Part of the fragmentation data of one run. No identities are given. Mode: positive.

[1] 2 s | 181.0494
79.0545[355],
81.0701[184],
91.0543[999],
93.0700[44],
95.0492[333],
97.0649[172],
107.0492[381],
109.0650[109],
119.0492[232],
125.0598[225],
135.0441[779],
137.0599[71],
145.0285[493],
153.0548[233],
163.0391[417],
181.0497[541]

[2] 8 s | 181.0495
79.0545[345],
81.0701[183],
91.0543[999],
95.0492[301],
97.0649[182],
107.0492[329],
109.0649[117],
119.0493[193],
125.0599[246],
135.0441[779],
137.0597[57],
145.0285[492],
153.0548[211],
163.0392[403],
181.0498[580]

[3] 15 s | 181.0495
79.0545[348],
81.0701[208],
91.0543[999],
93.0700[47],
95.0492[343],
97.0649[177],
107.0492[333],
109.0648[105],
117.0338[42],
119.0493[208],
125.0598[265],
135.0441[762],
137.0599[62],
145.0285[558],
153.0548[234],
163.0390[446],
181.0496[563]

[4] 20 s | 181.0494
79.0545[350],
81.0701[202],
91.0543[999],
93.0697[48],
95.0492[339],
97.0649[197],
107.0492[360],
109.0648[103],
117.0335[45],
119.0492[203],
125.0597[229],
135.0441[759],
137.0599[77],
145.0285[498],
153.0548[230],
163.0391[416],
181.0497[546]

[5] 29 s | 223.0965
93.0697[91],
107.0856[66],
109.0650[51],
121.0647[66],
121.1012[233],
123.0805[86],
131.0853[137],
133.1016[78],
135.0805[67],
149.0963[660],
151.1120[50],
159.0808[151],
163.0757[46],
167.1070[47],
177.0912[999],
195.1019[185],
205.0864[166],
223.0968[187]

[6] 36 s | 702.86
80.9481[999],
82.9451[347],
88.9901[49],
138.9059[55],
140.9035[54],
184.2195[46],
196.8649[95],
198.8624[171],
236.8222[45],
256.8226[62],
258.8181[65],
292.7841[440],
294.7816[237],
316.9123[58],
350.7450[199],
352.7415[271],
410.6989[189],
447.8443[47]

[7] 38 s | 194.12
88.0217[999],
135.0441[357],
194.1176[739]

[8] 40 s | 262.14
198.1278[6],
200.1436[8],
202.1227[10],
216.1024[15],
216.1380[16],
218.1181[7],
244.0969[10],
244.1331[28],
262.1439[999]

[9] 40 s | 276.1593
212.1441[8],
214.1599[8],
216.1027[11],
230.1178[16],
232.1341[9],
258.1121[18],
258.1478[30],
276.1597[999]

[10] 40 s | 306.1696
206.1177[5],
241.8760[6],
244.1701[7],
246.1497[9],
260.1645[6],
262.1806[15],
288.1253[20],
288.1597[18],
289.1229[6],
289.1542[9],
306.1699[999]

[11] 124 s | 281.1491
147.0803[14],
219.1501[12],
235.1083[12],
236.0919[11],
245.1286[262],
263.0657[12],
263.1027[35],
263.1385[212],
264.0862[14],
264.1224[14],
281.1494[999]

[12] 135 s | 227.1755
79.0545[15],
96.0808[208],
113.1074[39],
114.0915[140],
209.1651[219],
227.1757[999]

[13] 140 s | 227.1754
79.0544[16],
96.0808[191],
113.1073[38],
114.0914[139],
115.0754[10],
209.1650[230],
227.1756[999]

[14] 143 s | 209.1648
96.0808[999],
113.1073[359],
209.1648[855]

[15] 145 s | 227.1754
79.0544[16],
96.0808[189],
113.1073[36],
114.0914[136],
115.0753[10],
209.1649[218],
227.1756[999]

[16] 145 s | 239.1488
89.0598[999],
133.0860[438]

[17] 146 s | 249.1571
175.0752[18],
203.0677[32],
205.1339[17],
214.1225[19],
231.1130[33],
231.1493[338],
249.1582[999]

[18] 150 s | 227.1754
79.0544[17],
96.0808[181],
113.1073[36],
114.0914[314],
183.0222[15],
209.1649[228],
227.1756[999]

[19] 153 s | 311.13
84.9598[143],
188.0593[104],
198.0436[134],
216.0546[999],
234.0650[212],
293.1121[70]

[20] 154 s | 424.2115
84.9597[59],
114.0914[118],
188.0592[44],
198.0436[146],
216.0546[999],
234.0650[230],
311.1272[446]

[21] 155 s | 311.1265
84.9598[153],
188.0594[100],
198.0436[126],
216.0546[999],
234.0650[221],
293.1124[55],
311.1247[117]

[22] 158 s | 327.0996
96.0809[49],
170.0265[109],
186.0213[98],
188.0370[137],
204.0320[62],
214.0163[182],
232.0270[301],
281.0929[56],
299.1050[999]

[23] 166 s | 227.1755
83.0857[44],
100.1121[999],
114.0914[567],
209.1650[330],
227.1757[572]

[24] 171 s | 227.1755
83.0856[40],
100.1121[999],
114.0914[42],
209.1649[315],
227.1756[470]

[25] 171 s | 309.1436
124.0756[47],
202.1225[43],
203.1068[51],
231.1007[91],
245.0815[52],
245.1211[54],
245.1257[54],
246.1122[66],
263.0923[55],
263.1388[68],
264.1223[58],
273.1207[71],
274.1073[45],
291.0956[95],
291.1331[375],
292.0823[44],
292.1183[114],
309.1441[999]

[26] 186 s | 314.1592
95.0857[999],
97.0284[211],
143.0340[192],
145.1015[298],
161.0961[255],
173.0961[467],
187.1116[202],
191.1067[315],
203.1064[211],
205.1227[480],
215.1071[393],
221.1176[712],
233.1175[350],
249.1116[199],
251.1280[354],
267.1225[492],
296.1130[415],
314.1613[885]

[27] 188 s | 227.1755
79.0544[12],
96.0809[120],
100.1122[55],
113.1073[20],
114.0914[131],
152.1073[11],
153.0912[14],
181.0857[9],
209.1312[18],
209.1648[61],
210.1131[20],
227.1757[999]

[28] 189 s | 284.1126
107.0856[127],
133.0652[43],
151.0753[90],
192.1019[209],
220.0971[100],
238.1075[214],
248.0916[45],
266.1022[999],
266.1472[135],
284.1127[317]

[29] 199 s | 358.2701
87.0441[68],
89.0598[174],
96.0808[68],
103.0390[274],
114.0914[406],
132.1021[67],
133.0861[136],
209.1653[72],
227.1754[126],
228.1596[324],
245.1861[240],
277.1069[43],
322.2482[36],
323.1119[48],
340.2599[95],
341.1834[63],
341.2435[164],
358.2702[999]

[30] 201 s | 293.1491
136.0761[53],
138.0552[57],
138.0915[92],
150.0916[105],
159.1168[46],
162.0914[47],
187.1121[47],
229.1196[47],
230.1183[74],
233.1292[118],
234.1126[62],
247.1472[56],
258.1123[145],
261.1233[45],
275.1010[62],
275.1389[315],
276.1226[177],
293.1500[999]

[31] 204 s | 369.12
173.0959[501],
189.0910[463],
201.0906[481],
215.1060[472],
231.1008[581],
243.1029[539],
259.0963[760],
277.1076[536],
287.0923[788],
287.1278[723],
305.1021[983],
305.1394[605],
323.1143[660],
333.0985[761],
333.1327[698],
351.1075[999],
351.1538[715],
369.1193[876]

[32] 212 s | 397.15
227.1071[440],
231.1012[376],
241.1220[377],
259.0953[397],
269.1174[431],
287.0914[477],
287.1276[505],
305.1021[381],
315.0858[356],
315.1229[812],
333.0970[457],
333.1342[755],
343.1187[438],
361.0873[474],
361.1295[755],
379.1035[473],
379.1459[999],
397.1530[766]

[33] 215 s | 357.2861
96.0809[102],
113.1075[44],
114.0914[113],
209.1651[301],
227.1758[141],
322.2490[797],
340.2600[999]

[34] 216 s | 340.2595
96.0808[217],
113.1073[108],
114.0913[227],
209.1649[539],
226.1916[64],
227.1756[237],
322.2487[999],
340.2596[892]

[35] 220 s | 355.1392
161.0964[443],
189.0910[539],
201.0909[424],
203.1068[616],
217.0860[422],
227.1067[566],
231.1014[498],
245.0812[414],
245.1178[766],
273.1121[744],
291.0860[569],
291.1226[913],
301.1064[424],
309.1000[425],
309.1353[442],
319.1204[887],
337.1323[999],
355.1370[577]

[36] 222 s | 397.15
201.0907[380],
215.1068[378],
227.1079[398],
241.1233[371],
269.1171[540],
271.1322[381],
287.1279[756],
315.1221[846],
333.0969[630],
333.1345[866],
343.1190[536],
351.1061[387],
351.1479[415],
361.0914[427],
361.1303[851],
379.1035[539],
379.1457[999],
397.1540[806]

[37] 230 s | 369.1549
189.0906[505],
215.1071[522],
217.1225[545],
231.1013[441],
245.1164[526],
259.0955[601],
259.1328[496],
277.1072[499],
287.0912[587],
287.1272[854],
305.1018[999],
305.1380[618],
323.1136[615],
333.0968[737],
333.1338[850],
351.1086[726],
351.1477[899],
369.1518[509]

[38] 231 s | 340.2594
83.0856[30],
100.1120[420],
114.0913[101],
126.0912[35],
196.1694[152],
209.1648[95],
210.1488[50],
213.1960[401],
223.1441[42],
226.1914[93],
322.2485[722],
340.2594[999]

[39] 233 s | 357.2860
100.1121[148],
196.1696[61],
209.1651[42],
213.1963[176],
226.1911[46],
322.2487[457],
340.2597[999]

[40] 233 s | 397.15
185.0961[422],
215.1074[408],
227.1068[461],
241.1229[394],
269.1173[506],
271.1328[440],
287.1275[749],
297.1111[429],
305.1380[400],
315.1226[991],
319.1178[443],
333.0961[509],
333.1340[963],
343.1182[505],
351.1438[511],
361.1295[756],
379.0964[503],
379.1422[999]

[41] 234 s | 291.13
124.0757[408],
162.0916[39],
200.1074[56],
202.1235[45],
217.0977[60],
217.1232[38],
227.1064[39],
228.1021[49],
230.1192[59],
245.1290[927],
246.1124[88],
247.1444[51],
273.1236[363],
274.1074[159],
291.1334[999]

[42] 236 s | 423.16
171.1173[341],
227.1069[361],
243.1021[358],
269.1177[489],
285.1122[462],
295.1317[496],
299.1282[394],
313.1064[493],
313.1442[481],
341.1046[403],
341.1410[484],
359.1095[562],
359.1537[567],
377.1218[491],
387.1071[417],
387.1488[673],
405.1191[620],
405.1648[999]

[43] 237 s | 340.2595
96.0807[41],
100.1120[212],
114.0914[99],
196.1696[84],
209.1649[109],
210.1485[29],
213.1961[214],
223.1451[29],
226.1915[74],
227.1759[33],
276.1247[27],
304.1190[31],
322.1304[68],
322.1695[29],
322.2486[646],
340.2593[999]

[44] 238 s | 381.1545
215.1064[432],
229.1216[398],
243.1010[463],
257.1169[413],
271.0992[525],
271.1305[657],
289.1075[506],
299.1273[733],
317.1020[662],
317.1389[857],
327.1228[411],
335.1120[583],
339.1452[743],
345.0974[393],
345.1346[859],
363.1084[693],
363.1475[999],
381.1570[685]

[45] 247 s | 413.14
109.0648[394],
241.1221[362],
243.1016[518],
257.1166[419],
285.1118[581],
287.1275[438],
289.1058[419],
303.1226[691],
313.1062[463],
321.1340[370],
331.1174[989],
331.1543[454],
349.1288[999],
359.1112[539],
359.1483[510],
377.1182[729],
377.1679[509],
395.1304[841]

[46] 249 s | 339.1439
157.1013[399],
173.0960[467],
187.1119[569],
201.0909[502],
215.1069[510],
219.1013[390],
229.0860[426],
229.1222[581],
233.1168[401],
247.0955[453],
247.1329[387],
257.1167[715],
275.0916[490],
275.1281[999],
293.1399[525],
303.1233[721],
321.0972[455],
321.1352[960]

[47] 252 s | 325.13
133.1010[423],
145.1014[495],
173.0963[607],
187.1116[599],
191.1073[489],
201.0911[488],
215.1072[719],
219.1017[711],
233.1169[571],
243.1011[628],
243.1371[438],
261.1132[999],
279.1232[636],
289.1069[686],
289.1433[426],
307.1194[908],
307.1564[522],
325.1267[866]

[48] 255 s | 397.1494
227.1072[480],
229.1217[372],
231.1018[381],
241.1228[557],
245.1183[449],
259.1323[369],
269.1173[497],
273.1120[386],
287.1275[714],
297.1114[393],
305.1382[403],
315.1224[749],
333.1337[999],
343.1178[490],
351.1454[501],
361.1289[952],
379.1392[879],
397.1508[642]

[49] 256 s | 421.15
185.0959[169],
267.1385[177],
269.1170[181],
283.1328[237],
293.1170[180],
295.1329[189],
311.1273[346],
329.1393[192],
339.1228[286],
339.1597[195],
357.1327[528],
357.1710[172],
375.1434[331],
385.1252[404],
385.1683[208],
403.1383[639],
403.1867[187],
421.1505[999]

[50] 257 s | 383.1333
215.1068[489],
229.1221[453],
231.1016[551],
245.1167[508],
259.0956[529],
273.1121[643],
283.1324[494],
291.1228[480],
301.1069[814],
301.1429[643],
319.1180[999],
319.1548[478],
337.1291[678],
347.1131[888],
347.1504[567],
365.1189[826],
365.1672[511],
383.1292[606]

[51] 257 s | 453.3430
96.0807[117],
113.1073[70],
114.0913[337],
209.1649[383],
226.1915[116],
227.1755[52],
228.1594[100],
322.2486[382],
339.2755[39],
340.2596[53],
435.3330[676],
453.3436[999]

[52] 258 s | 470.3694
96.0808[43],
114.0914[137],
209.1649[168],
226.1917[56],
228.1595[56],
322.2487[219],
435.3331[475],
453.3438[999]

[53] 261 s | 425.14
183.1167[420],
271.1326[424],
287.1278[471],
297.1118[443],
301.1068[450],
315.1219[782],
315.1589[443],
325.1440[423],
333.1317[432],
343.1176[860],
343.1547[604],
361.1273[874],
371.1512[428],
379.1375[421],
389.1185[768],
389.1688[477],
407.1281[826],
425.1372[999]

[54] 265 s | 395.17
215.1076[477],
243.1011[483],
243.1375[465],
257.1169[481],
271.1331[653],
285.1120[720],
285.1478[574],
303.1229[603],
313.1066[735],
313.1437[734],
331.1180[999],
331.1548[759],
349.1295[826],
359.1133[704],
359.1516[854],
377.1186[971],
377.1674[848],
395.1740[826]

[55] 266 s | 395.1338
215.1069[409],
229.1225[373],
257.1170[425],
271.1336[394],
285.1119[490],
285.1479[399],
303.1223[412],
313.1061[556],
313.1427[624],
331.1175[732],
331.1545[636],
341.1387[385],
349.1295[498],
359.1116[515],
359.1501[707],
377.1240[805],
377.1640[656],
395.1287[999]

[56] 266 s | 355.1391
159.1168[301],
161.0962[352],
187.1120[321],
189.0906[334],
203.1065[409],
217.1224[344],
229.1226[347],
231.1013[414],
245.1167[609],
263.1272[450],
273.1121[784],
277.1076[350],
291.1224[999],
301.1064[322],
309.1312[461],
319.1175[639],
319.1543[352],
337.1283[819]

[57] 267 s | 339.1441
159.1171[362],
161.0959[344],
173.0962[453],
187.1121[369],
201.0911[321],
203.1074[334],
215.1068[511],
219.1013[351],
229.1222[587],
233.1166[433],
247.0956[408],
257.1173[547],
275.0916[420],
275.1276[936],
293.1390[522],
303.1229[639],
321.1341[999],
339.1472[744]

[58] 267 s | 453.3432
96.0807[28],
100.1120[153],
114.0913[126],
126.0913[19],
196.1695[124],
209.1648[120],
210.1488[46],
213.1961[167],
223.1442[37],
226.1915[76],
228.1593[20],
308.2691[28],
309.2530[23],
322.2485[145],
326.2798[139],
340.2596[24],
435.3330[421],
453.3435[999]

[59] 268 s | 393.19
227.1073[24],
241.1224[31],
255.1378[31],
269.1174[26],
283.1337[44],
287.1268[33],
301.1443[36],
311.1287[49],
315.1233[26],
321.1353[46],
329.1398[86],
333.1337[56],
347.1515[71],
351.1457[433],
357.1355[46],
375.1081[25],
375.1461[102],
393.1944[999]

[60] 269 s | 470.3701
100.1121[64],
114.0914[48],
196.1696[71],
213.1963[107],
322.2488[70],
326.2801[119],
435.3331[297],
453.3438[999]

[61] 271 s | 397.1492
215.1066[388],
227.1076[411],
241.1233[356],
245.1171[354],
269.1172[419],
271.1322[383],
273.1119[528],
287.1275[621],
305.1382[485],
315.1220[999],
315.1581[402],
333.1332[971],
343.1180[383],
351.1448[535],
361.1284[843],
361.1658[353],
379.1380[859],
397.1469[667]

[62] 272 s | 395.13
215.1077[376],
229.1221[301],
239.1072[307],
257.1158[402],
271.1324[360],
285.1118[462],
285.1480[360],
303.1225[486],
313.1062[421],
313.1431[607],
331.1176[695],
331.1543[594],
349.1285[495],
359.1103[357],
359.1503[589],
377.1231[639],
377.1619[674],
395.1260[999]

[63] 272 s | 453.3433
83.0857[19],
100.1121[182],
111.0445[15],
114.0914[43],
128.0706[20],
139.0866[19],
182.1541[51],
196.1698[25],
209.1649[178],
210.1490[158],
213.1962[27],
226.1918[60],
228.1597[30],
322.2489[25],
326.2801[57],
336.2280[51],
435.3331[260],
453.3438[999]

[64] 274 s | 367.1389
171.1171[312],
187.1116[318],
215.1069[487],
229.1220[397],
243.1012[341],
257.1173[617],
261.1124[326],
275.1279[508],
285.1122[541],
285.1484[457],
303.1226[959],
303.1585[432],
321.1340[583],
331.1169[607],
331.1545[520],
349.1291[999],
349.1673[555],
367.1390[839]

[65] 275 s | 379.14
199.1121[199],
225.1276[214],
227.1076[228],
241.1226[278],
255.1017[202],
269.1171[359],
273.1120[214],
287.1280[328],
297.1123[215],
297.1481[270],
315.1230[452],
315.1591[376],
333.1342[383],
343.1185[308],
343.1558[307],
361.1293[489],
361.1685[356],
379.1387[999]

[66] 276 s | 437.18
161.0963[378],
227.1069[395],
253.1222[402],
295.1321[393],
309.1479[382],
313.1429[396],
327.1220[581],
327.1594[438],
345.1340[381],
355.1169[499],
355.1552[662],
373.1234[711],
373.1731[506],
383.1494[394],
391.1332[409],
401.1630[785],
419.1256[999],
419.1859[517]

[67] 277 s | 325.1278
145.1012[416],
173.0957[515],
187.1116[429],
201.0911[425],
205.1223[397],
215.1069[556],
217.1224[490],
219.1018[628],
233.1176[723],
243.1014[536],
261.1118[964],
261.1474[440],
279.1231[806],
289.1068[561],
289.1435[579],
307.1180[999],
307.1559[486],
325.1236[819]

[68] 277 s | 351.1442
157.1013[370],
171.1167[355],
199.1117[396],
203.1069[317],
227.1069[354],
241.1224[519],
243.1376[298],
245.1158[303],
259.1328[374],
269.1173[420],
287.1278[876],
287.1641[309],
305.1385[661],
315.1221[619],
315.1586[388],
333.1344[999],
333.1722[341],
351.1463[936]

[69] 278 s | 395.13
215.1073[394],
229.1228[363],
257.1174[429],
271.1329[411],
285.1121[406],
285.1486[363],
303.1227[377],
313.1062[370],
313.1429[506],
331.1171[654],
331.1548[618],
341.1388[323],
349.1272[460],
359.1116[371],
359.1498[633],
377.1159[391],
377.1637[785],
395.1324[999]

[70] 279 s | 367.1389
157.1011[276],
173.0960[335],
215.1065[414],
229.1225[452],
243.1017[362],
257.1172[493],
259.1329[273],
275.1283[467],
285.1122[439],
285.1481[329],
303.1227[841],
303.1586[334],
321.1341[561],
331.1169[511],
331.1547[515],
349.1293[826],
349.1671[351],
367.1390[999]

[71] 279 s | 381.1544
157.1016[492],
173.0960[549],
229.1222[482],
231.1026[503],
245.1172[527],
255.1386[509],
259.0971[489],
273.1118[747],
283.1317[493],
301.1062[661],
301.1429[820],
319.1175[999],
319.1544[757],
337.1280[683],
347.1121[649],
347.1498[892],
365.1189[947],
365.1659[576]

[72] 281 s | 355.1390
157.1012[302],
159.1172[340],
187.1116[304],
189.0912[314],
203.1068[361],
217.1229[418],
229.1223[290],
231.1016[397],
245.1177[579],
263.1263[339],
273.1122[597],
273.1484[330],
291.1226[999],
309.1316[567],
319.1179[640],
319.1540[282],
337.1285[700],
337.1664[304]

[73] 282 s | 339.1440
159.1169[449],
173.0965[445],
187.1119[466],
201.0914[393],
201.1276[439],
215.1072[579],
229.1228[646],
233.1172[506],
247.1318[466],
257.1175[722],
261.1131[397],
275.1277[999],
293.1394[549],
303.1226[757],
303.1591[450],
321.1341[904],
321.1712[444],
339.1461[669]

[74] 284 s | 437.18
109.0648[481],
173.0959[459],
281.1165[652],
327.1217[636],
327.1587[785],
337.1418[585],
345.1322[521],
355.1175[487],
355.1571[827],
359.1509[531],
373.1242[769],
373.1692[999],
383.1502[597],
391.1359[708],
401.1222[589],
401.1672[913],
419.1327[926],
419.1821[988]

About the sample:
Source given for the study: environmental samples
Mass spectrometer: Q Exactive
Sample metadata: material: seawater dissolved organic matter; extract: PPL solid-phase extraction, methanol elution; method: C18 reverse phase, positive ESI, Q Exactive
Study: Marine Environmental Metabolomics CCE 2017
